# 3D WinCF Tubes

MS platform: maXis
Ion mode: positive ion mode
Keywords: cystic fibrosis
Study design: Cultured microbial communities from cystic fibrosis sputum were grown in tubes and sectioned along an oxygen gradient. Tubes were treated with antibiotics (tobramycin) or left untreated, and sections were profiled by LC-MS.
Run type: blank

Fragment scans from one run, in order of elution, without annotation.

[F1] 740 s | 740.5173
	66.0317 18%
	87.0400 16%
	120.9649 56%
	124.9969 16%
	164.0084 100%
	184.0767 38%
	195.0061 19%
	314.1197 16%
	423.3674 16%
	442.0234 16%
	575.5051 43%
	577.5179 21%
	597.4886 26%
	599.5018 25%
	601.5142 35%
	603.5359 46%
	695.4648 29%
	696.4608 22%
	697.4959 19%
	737.4769 16%
	738.5008 50%
	738.6530 18%

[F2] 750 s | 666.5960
	72.9429 15%
	184.8854 18%
	204.0857 14%
	210.0526 13%
	215.1597 18%
	233.0106 14%
	252.2637 16%
	257.1494 18%
	264.2593 15%
	283.2632 16%
	362.2992 15%
	430.9614 14%
	448.1984 17%
	452.7888 15%
	490.4996 16%
	604.9753 14%
	621.1978 17%
	624.5579 21%
	663.4151 19%
	663.6285 14%
	664.4548 14%
	666.5944 100%

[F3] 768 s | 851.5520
	124.0800 12%
	146.9800 47%
	214.1637 14%
	230.1218 12%
	243.9415 12%
	258.1170 20%
	349.2516 13%
	575.5000 17%
	577.5104 35%
	599.5029 27%
	723.3081 13%
	723.4936 33%
	780.5875 13%
	782.5635 100%
	782.6827 13%
	783.5646 58%
	784.5718 16%
	784.6680 19%
	785.5778 20%
	788.4995 14%
	791.5222 13%
	848.5550 14%

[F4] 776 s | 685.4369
	133.0870 9%
	173.1373 9%
	216.9198 10%
	230.1622 8%
	239.9817 7%
	254.1693 8%
	272.0364 7%
	283.1743 9%
	283.2580 8%
	301.2263 9%
	346.2877 10%
	496.2703 9%
	496.3218 9%
	497.3010 7%
	553.3417 11%
	554.2892 8%
	596.7484 10%
	617.5147 58%
	618.5164 17%
	682.6277 7%
	683.4279 9%
	685.4401 100%

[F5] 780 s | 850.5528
	146.8652 12%
	146.9805 12%
	190.0988 10%
	262.0801 10%
	429.1047 11%
	553.4707 12%
	577.5224 11%
	588.5124 11%
	589.3952 11%
	599.5069 37%
	600.5063 10%
	614.3928 10%
	617.5134 13%
	723.5076 22%
	724.4902 12%
	780.5555 18%
	782.5636 100%
	783.5654 45%
	784.5742 20%
	784.6235 14%
	785.6484 12%
	847.6446 16%

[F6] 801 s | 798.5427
	110.1004 12%
	129.9818 11%
	149.1336 10%
	157.0954 10%
	162.9544 17%
	184.0742 100%
	185.0756 22%
	366.1366 13%
	465.3040 10%
	491.1760 10%
	500.3156 12%
	519.2597 12%
	519.2960 12%
	534.6694 11%
	555.6661 10%
	618.6077 10%
	625.6583 10%
	655.5798 25%
	659.6060 15%
	661.6046 11%
	738.5045 11%
	795.5356 10%
